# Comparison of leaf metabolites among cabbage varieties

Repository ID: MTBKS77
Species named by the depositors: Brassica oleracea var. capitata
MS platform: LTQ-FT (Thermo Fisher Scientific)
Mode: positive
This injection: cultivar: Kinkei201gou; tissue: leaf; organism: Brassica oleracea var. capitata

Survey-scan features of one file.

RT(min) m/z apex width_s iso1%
39.66 835.534 6.4e4 473 -
39.79 236.184 1.0e5 16 -
39.86 378.035 6.1e5 60 -
39.89 235.180 4.9e5 15 -
39.89 520.339 1.5e5 13 31
40.02 235.180 5.1e5 8 -
40.02 380.032 1.9e5 45 -
40.11 378.035 6.3e5 13 14
40.14 235.180 4.8e5 8 -
40.33 236.184 1.2e5 37 -
40.42 433.241 7.4e4 7 -
40.48 432.238 5.1e5 12 21
40.48 532.290 1.6e5 17 31
40.50 235.180 5.3e5 34 -
40.50 415.211 4.1e5 12 18
40.50 790.243 1.4e5 15 42
40.50 846.443 1.4e5 12 55
40.50 1023.486 9.2e4 12 50
40.50 649.385 5.4e4 12 54
40.53 339.345 5.4e4 42 -
40.53 419.315 5.3e4 65 42
40.74 377.041 1.2e5 172 -
40.78 378.035 6.1e5 11 -
40.81 338.341 1.9e5 111 -
40.90 379.038 9.6e4 53 -
40.90 599.409 8.8e4 11 43
40.93 235.180 5.0e5 8 -
41.09 378.035 6.6e5 24 -
41.09 284.330 5.6e4 6 -
41.15 284.331 1.1e5 7 20
41.15 236.184 9.3e4 19 -
41.22 380.032 2.0e5 38 -
41.25 454.293 1.1e5 13 33
41.25 419.315 7.4e4 23 -
41.28 338.342 1.9e5 70 -
41.37 378.035 6.2e5 9 -
41.40 380.032 1.8e5 9 -
41.43 236.184 1.0e5 11 -
41.46 378.035 6.4e5 7 -
41.62 778.539 1.2e5 137 -
41.65 378.035 5.9e5 9 -
41.77 779.542 6.9e4 117 -
41.77 419.315 6.3e4 35 -
41.80 496.340 1.5e5 13 29
41.96 378.035 6.6e5 19 -
41.96 235.180 5.3e5 60 20
41.96 380.032 2.0e5 34 20
41.96 707.464 1.6e5 627 -
42.09 380.032 1.9e5 10 -
42.13 235.180 5.2e5 16 23
42.23 380.032 1.9e5 8 21
42.23 708.468 6.2e4 505 -
42.32 378.035 6.8e5 22 15
42.32 235.180 5.5e5 26 -
42.42 378.035 6.7e5 14 -
42.52 583.415 1.2e5 12 45
42.59 338.342 7.6e4 48 -
42.72 378.035 6.7e5 10 -
42.72 236.184 1.1e5 10 -
42.72 419.315 7.9e4 56 -
42.75 380.032 2.0e5 34 19
42.82 235.180 5.6e5 30 22
42.82 377.041 1.2e5 72 -
42.82 379.038 9.8e4 28 -
43.06 622.274 5.6e4 76 23
43.15 236.184 1.1e5 10 -
43.15 932.632 9.8e4 138 52
43.19 621.271 1.3e5 89 -
43.22 685.480 2.6e5 566 -
43.22 709.481 2.1e5 635 -
43.22 419.315 7.8e4 20 -
43.29 380.032 2.0e5 61 -
43.49 378.035 6.7e5 20 15
43.52 236.184 1.1e5 14 -
43.62 710.484 7.5e4 624 -
43.82 782.570 9.7e4 158 -
43.82 419.315 8.1e4 31 -
43.85 236.184 1.1e5 10 -
43.91 378.035 7.0e5 37 15
43.94 235.180 5.7e5 51 21
44.08 376.038 8.6e5 1603 -
44.28 235.180 5.5e5 16 -
44.28 419.315 8.4e4 28 -
44.28 954.559 5.6e4 79 -
44.31 1120.729 6.5e4 633 -
44.35 378.035 7.4e5 51 -
44.35 613.483 6.9e5 75 29
44.35 954.616 5.0e5 77 54
44.35 775.537 2.0e5 75 -
44.35 938.593 7.6e4 77 39
44.41 236.184 1.1e5 20 -
44.45 937.590 1.2e5 71 -
44.45 613.459 5.5e4 64 -
44.51 776.540 1.0e5 65 -
44.55 379.038 1.0e5 44 -
44.58 377.041 1.4e5 87 -
44.65 235.180 5.6e5 24 -
44.88 235.180 5.6e5 27 23
44.88 686.484 9.4e4 572 -
44.94 380.032 2.1e5 43 -
45.04 419.315 9.2e4 25 -
45.10 377.041 1.3e5 49 -
45.25 235.180 5.7e5 7 20
45.28 378.035 7.2e5 22 13
45.32 716.568 9.3e4 71 44
45.41 235.180 5.7e5 17 -
45.54 378.035 6.7e5 10 16
45.60 711.496 7.9e4 493 -
45.70 235.180 5.7e5 10 -
45.73 757.558 7.2e4 157 -
45.79 236.184 1.2e5 32 -
45.82 756.555 1.4e5 167 -
45.82 419.315 1.2e5 63 -
45.85 378.035 6.9e5 17 -
45.92 236.184 1.3e5 27 -
46.08 377.041 1.2e5 21 -
46.11 378.035 7.2e5 33 15
46.18 236.184 1.1e5 10 -
46.27 380.032 2.1e5 8 -
46.37 236.184 1.3e5 45 -
46.63 378.035 7.4e5 16 -
46.63 380.032 2.1e5 23 -
46.75 419.315 1.3e5 42 -
46.79 235.180 5.9e5 79 21
46.88 377.041 1.4e5 47 -
47.11 419.315 1.2e5 21 -
47.24 235.180 5.6e5 13 20
47.27 378.035 7.1e5 29 -
47.27 540.612 9.0e4 189 -
47.30 380.032 2.2e5 8 20
47.30 377.041 1.4e5 29 -
47.40 235.180 5.5e5 12 22
47.43 726.507 1.0e5 700 -
47.56 380.032 2.2e5 27 -
47.56 554.176 5.5e4 333 -
47.59 702.507 8.1e4 532 44
47.66 378.035 7.5e5 11 14
47.66 419.315 1.3e5 31 -
47.69 236.184 1.3e5 23 -
47.95 378.035 7.3e5 18 -
47.99 419.315 1.5e5 26 -
48.05 236.184 1.4e5 40 -
48.18 235.180 6.1e5 55 -
48.18 716.568 3.2e5 56 40
48.18 419.315 1.5e5 14 -
48.22 380.032 2.2e5 28 20
48.22 377.041 1.4e5 54 -
48.42 380.032 2.2e5 18 -
48.42 419.315 1.1e5 43 -
48.45 378.035 7.3e5 14 -
48.45 235.180 5.7e5 14 -
48.45 235.178 1.3e5 39 -
48.45 420.319 5.3e4 34 -
48.59 236.184 1.2e5 24 -
48.65 378.035 7.1e5 12 -
48.82 378.035 7.2e5 13 15
49.03 380.032 2.1e5 31 19
49.06 377.041 1.4e5 40 -
49.19 235.180 5.8e5 13 23
49.34 235.180 6.2e5 13 -
49.47 403.232 1.7e5 11 18
49.50 378.035 8.2e5 47 13
49.50 377.041 1.5e5 43 -
49.50 236.184 1.2e5 7 -
49.56 585.430 5.4e4 37 -
49.67 585.451 6.8e5 34 37
49.67 1355.781 6.5e4 37 88
49.67 864.584 5.7e4 30 59
49.70 1101.697 1.8e5 1757 -
49.73 235.180 5.7e5 10 19
49.73 747.505 2.2e5 36 55
49.73 626.478 6.0e4 32 -
49.79 764.531 4.4e5 45 56
49.79 764.492 7.2e4 43 53
49.79 764.515 6.0e4 39 -
49.82 378.035 7.8e5 11 -
49.82 1102.700 1.1e5 1692 39
49.85 769.487 8.4e4 47 -
49.97 235.180 5.6e5 11 26
50.03 377.041 1.5e5 11 -
50.06 378.035 7.8e5 13 -
50.19 377.041 1.5e5 21 -
50.41 378.035 7.9e5 19 -
50.41 732.580 6.5e4 29 -
50.45 381.035 5.4e4 70 -
50.48 732.562 8.1e5 32 42
50.51 378.035 8.3e5 11 -
50.57 628.195 5.9e4 364 -
50.60 377.041 1.5e5 15 7
50.67 236.184 1.2e5 11 -
50.79 1123.717 6.0e4 20 -
50.82 236.184 1.4e5 28 -
50.93 378.035 8.4e5 19 2
50.96 726.508 7.2e4 146 39
50.99 235.180 6.7e5 34 19
50.99 377.041 1.7e5 29 -
51.02 702.507 7.7e4 140 -
51.22 378.035 8.3e5 12 -
51.34 732.529 6.4e4 30 37
51.37 235.180 6.7e5 28 -
51.43 378.035 8.8e5 20 15
51.43 732.562 5.8e5 30 43
51.57 236.184 1.3e5 9 -
51.69 377.041 1.8e5 37 -
51.78 378.035 9.5e5 27 -
51.78 235.180 7.4e5 21 -
51.78 380.032 2.9e5 165 19
51.78 391.284 9.7e4 9 36
51.78 1124.721 5.4e4 60 -
51.87 842.673 1.6e5 57 57
51.87 236.184 1.6e5 68 -
51.89 380.032 2.7e5 62 -
51.89 377.041 1.8e5 14 -
51.89 379.038 1.3e5 10 -
51.89 391.284 1.1e5 14 -
52.04 956.631 1.0e5 25 55
52.06 377.041 1.6e5 20 -
52.06 379.038 1.2e5 10 -
52.06 615.499 6.6e4 43 53
52.09 871.574 1.7e5 143 58
52.21 378.035 8.6e5 24 14
52.21 236.184 1.4e5 8 -
52.34 1141.660 5.6e4 226 -
52.36 235.180 6.2e5 9 -
52.39 794.579 6.3e4 29 49
52.46 235.180 6.0e5 7 20
52.46 235.179 1.1e5 7 -
52.52 607.302 4.9e5 21 37
52.52 607.313 2.1e5 32 49
52.55 607.269 6.6e5 30 37
52.58 607.291 5.8e6 32 43
52.58 1213.579 4.3e5 21 86
52.61 607.249 1.4e5 35 54
52.61 655.277 6.5e4 30 46
52.61 607.240 5.5e4 26 50
52.64 235.180 6.0e5 24 22
52.67 236.183 1.2e5 7 -
52.70 724.372 2.2e5 41 47
52.75 1125.687 2.2e5 303 -
52.92 378.035 7.0e5 48 -
52.97 236.184 1.3e5 8 -
53.10 726.360 2.4e5 96 35
53.10 380.032 2.1e5 17 -
53.10 1139.655 1.9e5 298 -
53.10 607.280 7.0e4 14 -
53.10 1126.690 5.6e4 275 -
53.13 1123.680 9.5e5 309 66
53.18 236.184 1.3e5 8 -
53.18 702.507 7.4e4 91 -
53.21 380.032 2.0e5 8 -
53.32 1140.658 1.3e5 300 -
53.34 495.114 5.5e4 101 21
53.37 378.035 6.9e5 16 14
53.37 235.180 6.1e5 18 23
53.37 377.041 1.3e5 16 -
53.37 1123.607 1.0e5 282 62
53.50 1124.721 5.3e4 13 -
53.67 235.180 6.0e5 10 22
53.67 599.409 1.3e5 20 42
53.67 377.041 1.2e5 15 -
53.78 726.508 7.2e4 98 -
53.92 235.180 6.2e5 22 -
53.92 377.041 1.3e5 15 -
53.95 378.035 6.7e5 42 -
53.95 380.032 1.9e5 8 18
54.03 236.184 1.3e5 19 -
54.20 380.032 1.8e5 23 -
54.26 766.547 1.2e5 28 55
54.32 235.180 5.8e5 19 -
54.35 378.035 6.0e5 12 -
54.50 377.041 1.1e5 31 -
54.50 926.585 5.6e4 21 51
54.52 380.032 1.9e5 16 -
54.55 378.035 6.1e5 16 -
54.58 235.180 6.0e5 17 -
54.87 378.035 6.1e5 14 -
54.87 235.180 5.9e5 12 -
54.87 380.032 1.8e5 20 -
54.99 792.562 8.4e4 9 -
55.06 235.183 1.2e5 9 -
55.06 376.021 7.2e4 9 -
55.06 378.018 7.0e4 10 -
55.06 540.607 6.5e4 7 -
55.08 609.281 3.6e6 19 -
55.08 376.038 2.4e6 10 -
55.08 378.035 2.4e6 8 13
55.08 236.184 2.2e5 13 5
55.08 641.272 5.8e4 19 -
55.11 1361.266 9.0e4 17 -
55.13 311.001 7.6e4 8 -
55.13 309.004 5.7e4 8 -
55.21 308.001 7.9e5 9 16
55.26 311.995 2.6e5 17 19
55.26 609.293 1.6e5 36 -
55.26 236.184 1.2e5 19 -
55.26 810.339 5.9e4 22 -
55.34 235.179 9.4e4 10 -
55.43 265.954 8.4e4 16 -
55.48 308.001 1.0e6 56 14
55.48 235.180 4.0e5 24 -
55.48 265.954 6.2e4 9 -
55.51 311.995 2.7e5 18 17
55.51 378.035 1.7e5 25 -
55.51 1101.670 1.1e5 10 56
55.51 810.939 7.4e4 18 -
55.51 810.339 6.0e4 13 82
55.51 235.183 5.3e4 9 -
55.53 308.002 7.4e5 9 -
55.53 311.001 1.4e5 25 -
55.61 311.001 1.0e5 8 -
55.71 609.270 1.4e5 10 -
55.73 311.995 2.6e5 12 -
55.73 267.951 9.5e4 51 -
55.73 265.954 9.2e4 18 -
55.78 376.039 1.2e5 6 -
55.88 235.180 3.0e5 14 23
55.88 378.035 1.3e5 12 -
55.91 265.954 5.6e4 6 -
56.01 311.995 2.4e5 14 -
56.01 311.001 1.3e5 14 -
56.11 376.038 1.7e5 21 -
56.13 308.002 5.6e5 9 13
56.13 378.035 1.4e5 27 -
56.16 311.995 2.7e5 9 -
56.16 609.293 1.7e5 12 -
56.16 311.001 1.5e5 9 -
56.26 309.004 1.3e5 6 -
56.26 267.951 1.0e5 33 -
56.26 265.954 9.4e4 14 -
56.26 811.402 8.3e4 11 -
56.28 235.181 2.8e5 6 -
56.39 609.269 1.0e5 9 39
56.41 311.995 2.4e5 20 -
56.41 307.998 1.3e5 32 -
56.41 540.947 9.3e4 17 -
56.44 810.339 5.8e4 15 -
56.54 235.180 4.0e5 11 19
56.56 378.035 1.5e5 8 -
56.56 311.001 1.3e5 8 -
56.56 267.951 5.8e4 6 -
56.59 609.293 1.8e5 18 -
56.59 376.038 1.6e5 35 -
56.59 309.004 1.5e5 8 -
56.59 540.613 1.4e5 17 -
56.59 1101.670 1.2e5 20 63
56.59 309.005 6.1e4 14 -
56.61 311.002 6.9e4 6 -
56.77 267.951 5.3e4 9 -
56.82 309.005 5.5e4 8 -
56.84 376.038 1.7e5 11 -
56.84 540.947 1.3e5 6 -
